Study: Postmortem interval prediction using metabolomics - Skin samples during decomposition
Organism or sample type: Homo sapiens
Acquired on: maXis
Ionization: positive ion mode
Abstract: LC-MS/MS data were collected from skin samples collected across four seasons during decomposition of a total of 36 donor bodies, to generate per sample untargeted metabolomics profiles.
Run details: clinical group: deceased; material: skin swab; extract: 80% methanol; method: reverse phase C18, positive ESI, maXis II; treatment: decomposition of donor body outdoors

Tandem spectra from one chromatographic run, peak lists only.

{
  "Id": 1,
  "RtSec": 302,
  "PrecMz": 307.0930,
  "data": [[307.0893, 1.000], [289.1796, 0.109], [95.0841, 0.100], [135.0877, 0.081], [262.1599, 0.070], [119.0943, 0.067], [163.1127, 0.064], [305.1482, 0.060], [283.0077, 0.059], [115.0407, 0.058], [87.0389, 0.052], [195.1133, 0.048], [186.1153, 0.047], [151.1132, 0.046], [87.8821, 0.035], [289.1560, 0.035], [291.1892, 0.032], [284.0772, 0.032], [233.1462, 0.030], [286.0871, 0.029], [272.1637, 0.028]]
}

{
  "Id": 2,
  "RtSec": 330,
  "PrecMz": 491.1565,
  "data": [[334.0986, 1.000], [149.0576, 0.768], [475.1042, 0.723], [105.0351, 0.657], [267.0602, 0.339], [389.0913, 0.304], [249.0457, 0.279], [197.0080, 0.261], [160.9846, 0.253], [489.2827, 0.246], [371.0455, 0.220], [371.0860, 0.218], [345.0693, 0.207], [285.0650, 0.185], [353.0644, 0.162], [157.0945, 0.144], [489.3283, 0.144], [412.0895, 0.140], [127.1138, 0.133], [226.1488, 0.129], [332.1623, 0.129], [239.0331, 0.123], [179.0005, 0.121], [233.0705, 0.121], [333.1346, 0.115], [229.0244, 0.113], [354.0731, 0.113], [149.0173, 0.111]]
}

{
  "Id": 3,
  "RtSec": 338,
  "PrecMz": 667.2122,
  "data": [[337.0959, 1.000], [338.1000, 0.371], [369.1878, 0.221], [354.0948, 0.166], [397.1735, 0.128], [355.1129, 0.118], [511.1752, 0.116], [323.1786, 0.112], [355.0787, 0.109], [353.2308, 0.097], [583.1188, 0.097], [112.0823, 0.096], [133.8773, 0.093], [367.1948, 0.093], [665.2341, 0.093], [215.0630, 0.091], [373.2354, 0.091], [183.0961, 0.090], [215.0358, 0.090], [489.1908, 0.088], [263.2018, 0.085], [336.9901, 0.085], [211.0567, 0.084], [183.1218, 0.082], [221.0446, 0.079], [649.2834, 0.079], [345.1871, 0.075], [352.6566, 0.074]]
}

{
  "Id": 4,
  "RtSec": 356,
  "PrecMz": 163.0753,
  "data": [[163.0733, 1.000], [105.0278, 0.363], [77.6834, 0.046], [110.1141, 0.044]]
}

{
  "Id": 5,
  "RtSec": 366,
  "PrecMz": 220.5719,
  "data": [[105.0314, 1.000], [163.0778, 0.389], [197.0134, 0.370], [105.0057, 0.251], [164.0852, 0.223], [175.1019, 0.154], [200.9839, 0.144], [163.0534, 0.135], [106.0298, 0.116], [215.0260, 0.100], [128.0917, 0.056], [180.1552, 0.056], [163.1306, 0.041]]
}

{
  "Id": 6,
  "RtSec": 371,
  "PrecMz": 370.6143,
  "data": [[163.0735, 1.000], [105.0359, 0.973], [164.0793, 0.300], [164.0605, 0.156], [368.1238, 0.130], [237.0018, 0.115], [121.0999, 0.112], [157.0385, 0.101], [368.1588, 0.099], [311.0712, 0.098], [211.1795, 0.092], [163.1421, 0.089], [252.9998, 0.080], [335.2610, 0.080], [334.0271, 0.078], [274.0792, 0.075], [318.1530, 0.075], [105.0073, 0.073], [268.1856, 0.070], [327.1936, 0.070], [354.3474, 0.070], [231.1009, 0.069], [200.9859, 0.064], [212.1557, 0.064], [334.2439, 0.064], [289.3058, 0.061], [243.0808, 0.057], [335.0060, 0.057]]
}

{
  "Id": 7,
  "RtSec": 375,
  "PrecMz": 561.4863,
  "data": [[561.4896, 1.000], [451.2311, 0.123], [307.2643, 0.122], [177.1099, 0.107], [291.2272, 0.099], [165.0868, 0.094], [293.2409, 0.071], [247.2052, 0.065], [133.0824, 0.064], [495.2566, 0.062], [121.0655, 0.049], [175.1087, 0.048], [449.3678, 0.047], [525.4650, 0.045], [85.1026, 0.045], [543.4601, 0.045], [431.3469, 0.043], [127.1481, 0.041], [335.2708, 0.041], [432.3924, 0.041], [89.0596, 0.040], [181.1353, 0.040], [205.1560, 0.039], [449.3459, 0.039], [273.2163, 0.039], [421.3146, 0.039], [327.1968, 0.038], [419.3962, 0.038]]
}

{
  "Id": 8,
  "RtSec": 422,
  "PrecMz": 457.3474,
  "data": [[457.3494, 1.000], [441.3287, 0.041], [175.0898, 0.035], [411.3270, 0.028], [213.0806, 0.027], [268.1284, 0.027], [176.0777, 0.026], [213.1042, 0.026], [285.1833, 0.026], [188.1106, 0.025], [424.3355, 0.025], [105.0305, 0.024], [281.1778, 0.023], [196.1748, 0.023], [114.0783, 0.022], [308.0234, 0.022], [157.0506, 0.021], [210.1014, 0.021], [249.1597, 0.021], [226.1140, 0.021], [352.3615, 0.020], [211.2019, 0.020], [389.1595, 0.019], [428.2999, 0.019], [153.0523, 0.019], [261.2371, 0.019], [283.0365, 0.019], [271.1396, 0.018]]
}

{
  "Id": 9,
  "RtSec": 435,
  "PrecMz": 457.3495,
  "data": [[457.3546, 1.000], [197.0061, 0.131], [455.3466, 0.087], [153.0485, 0.068], [215.0152, 0.067], [395.3294, 0.064], [231.1702, 0.062], [271.0900, 0.061], [109.0988, 0.059], [441.3174, 0.058], [217.1621, 0.051], [441.3779, 0.051], [95.0819, 0.050], [257.1173, 0.050], [293.2179, 0.048], [423.3763, 0.047], [92.0533, 0.046], [233.0733, 0.045], [191.1477, 0.043], [259.2000, 0.043], [139.0818, 0.042], [337.0469, 0.042], [191.1797, 0.041], [280.2749, 0.041], [327.0784, 0.041], [193.1605, 0.040], [353.2894, 0.040], [236.1769, 0.039]]
}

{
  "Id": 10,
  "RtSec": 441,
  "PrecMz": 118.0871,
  "data": [[89.9012, 1.000]]
}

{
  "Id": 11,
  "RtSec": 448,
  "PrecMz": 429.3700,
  "data": [[429.3660, 1.000], [427.2940, 0.836], [411.3550, 0.637], [427.2678, 0.470], [413.3077, 0.286], [223.0936, 0.269], [411.3056, 0.252], [387.2354, 0.190], [211.1799, 0.184], [413.3807, 0.178], [236.1716, 0.176], [255.1317, 0.176], [231.2192, 0.173], [247.2471, 0.170], [258.1667, 0.170], [157.0983, 0.167], [394.3759, 0.167], [410.3307, 0.167], [215.1188, 0.164], [197.1272, 0.159], [413.3402, 0.159], [253.1825, 0.156], [313.2327, 0.153], [95.0897, 0.150], [150.1404, 0.142], [283.2631, 0.142], [299.2635, 0.142], [412.3657, 0.139]]
}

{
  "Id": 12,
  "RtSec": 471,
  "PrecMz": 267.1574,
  "data": [[267.1544, 1.000], [265.1301, 0.206], [144.9091, 0.071], [238.9536, 0.071], [252.1430, 0.071], [236.8205, 0.043]]
}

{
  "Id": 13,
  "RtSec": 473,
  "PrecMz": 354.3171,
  "data": [[354.3142, 1.000], [332.2932, 0.433], [85.0487, 0.328], [131.0835, 0.323], [331.3039, 0.323], [331.2670, 0.307], [183.2144, 0.277], [195.1755, 0.277], [238.2703, 0.256], [175.0756, 0.240], [227.1994, 0.223], [173.1099, 0.214], [209.1986, 0.189], [171.1786, 0.185], [117.0736, 0.168], [135.1117, 0.168], [167.1484, 0.164], [234.1771, 0.151], [335.3134, 0.130], [245.2197, 0.101], [345.7935, 0.080], [150.9230, 0.076], [314.6980, 0.076], [339.0171, 0.046]]
}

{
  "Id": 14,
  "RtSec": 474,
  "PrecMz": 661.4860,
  "data": [[661.4862, 1.000], [255.1389, 0.056], [175.1290, 0.054], [368.3253, 0.054], [186.1259, 0.051], [322.2003, 0.046], [366.1360, 0.045], [401.3374, 0.044], [643.5427, 0.044], [115.0724, 0.043], [503.3177, 0.043], [559.2875, 0.043], [362.3802, 0.042], [659.4373, 0.041], [389.2200, 0.040], [641.4913, 0.040], [450.3306, 0.040], [101.0957, 0.038], [217.1947, 0.037], [371.2339, 0.037], [402.3523, 0.037], [365.1392, 0.036], [641.3972, 0.035], [423.2785, 0.034], [406.2868, 0.033], [203.0969, 0.031], [227.1269, 0.031], [487.2036, 0.031]]
}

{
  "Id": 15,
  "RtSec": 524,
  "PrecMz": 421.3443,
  "data": [[217.1555, 1.000], [149.0187, 0.829], [325.2542, 0.736], [180.9875, 0.637], [219.1697, 0.616], [217.1962, 0.484], [85.1050, 0.423], [203.1758, 0.407], [241.1764, 0.379], [173.1313, 0.368], [365.1383, 0.363], [182.1114, 0.346], [139.0766, 0.341], [311.1306, 0.335], [285.2563, 0.308], [189.1190, 0.302], [241.1983, 0.280], [159.1155, 0.269], [177.1550, 0.269], [195.1189, 0.264], [419.2772, 0.258], [152.8105, 0.253], [199.1475, 0.253], [128.1452, 0.247], [418.2809, 0.236], [98.1045, 0.231], [185.1301, 0.231], [257.2146, 0.231]]
}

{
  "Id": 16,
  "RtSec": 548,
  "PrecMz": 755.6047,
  "data": [[755.5937, 1.000], [753.5908, 0.073], [367.3092, 0.057], [411.3643, 0.054], [189.1295, 0.053], [229.1557, 0.053], [752.5510, 0.052], [670.4514, 0.051], [753.5261, 0.050], [738.5653, 0.049], [423.1945, 0.047], [639.5108, 0.046], [409.3455, 0.046], [135.1182, 0.045], [245.1389, 0.045], [442.3346, 0.045], [340.2980, 0.043], [109.1070, 0.042], [383.2118, 0.042], [475.3094, 0.041], [253.2318, 0.040], [714.1497, 0.040], [153.0613, 0.039], [412.3530, 0.039], [597.4391, 0.038], [329.2961, 0.037], [487.3494, 0.036], [299.1382, 0.034]]
}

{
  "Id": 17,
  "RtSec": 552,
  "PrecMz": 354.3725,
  "data": [[158.1470, 1.000], [352.1674, 0.946], [100.0690, 0.872], [271.2861, 0.600], [144.9131, 0.345], [164.2059, 0.345], [116.0631, 0.327], [118.0348, 0.327], [190.9083, 0.327], [299.1590, 0.327], [308.3405, 0.327]]
}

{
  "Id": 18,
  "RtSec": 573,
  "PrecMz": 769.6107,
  "data": [[769.6050, 1.000], [262.2506, 0.555], [752.6027, 0.233], [590.5601, 0.205], [250.2545, 0.137], [767.5496, 0.129], [767.3366, 0.087], [263.2459, 0.085], [608.5480, 0.085], [262.1996, 0.080], [591.5037, 0.070], [195.1535, 0.067], [516.3569, 0.064], [767.6290, 0.061], [328.3140, 0.060], [574.5125, 0.059], [753.5983, 0.058], [574.4328, 0.055], [752.4799, 0.055], [412.3069, 0.054], [754.5742, 0.051], [765.6072, 0.051], [99.0444, 0.051], [337.0900, 0.051], [753.5544, 0.051], [379.1939, 0.050], [133.1078, 0.049], [197.1866, 0.049]]
}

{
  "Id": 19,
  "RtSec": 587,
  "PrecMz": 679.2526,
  "data": [[365.1343, 1.000], [366.1345, 0.271], [337.1060, 0.268], [365.0646, 0.093], [338.1126, 0.087], [366.0927, 0.083], [338.0777, 0.068], [283.2648, 0.066], [337.0378, 0.046], [243.1013, 0.035], [565.4509, 0.035], [677.4548, 0.035], [233.1870, 0.033], [256.1079, 0.032], [366.0255, 0.032], [455.3252, 0.032], [677.5004, 0.032], [676.6450, 0.030], [591.4078, 0.029], [408.3264, 0.028], [451.3975, 0.026], [637.4437, 0.026], [676.5502, 0.026], [336.9706, 0.025], [567.7125, 0.025], [597.9455, 0.025], [677.5643, 0.025], [426.3293, 0.024]]
}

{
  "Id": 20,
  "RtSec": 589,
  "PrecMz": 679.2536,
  "data": [[365.1344, 1.000], [337.1064, 0.507], [366.1361, 0.205], [365.0567, 0.060], [338.1122, 0.060], [338.0774, 0.044], [677.4644, 0.036], [339.1169, 0.033], [365.0061, 0.030], [366.0927, 0.026], [283.2543, 0.025], [543.4008, 0.025], [337.0384, 0.025], [676.5402, 0.023], [620.9510, 0.022], [677.5433, 0.022], [367.1406, 0.020], [677.5081, 0.020]]
}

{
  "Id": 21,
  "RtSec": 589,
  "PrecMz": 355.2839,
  "data": [[101.0769, 1.000], [96.8612, 0.842], [243.8345, 0.474]]
}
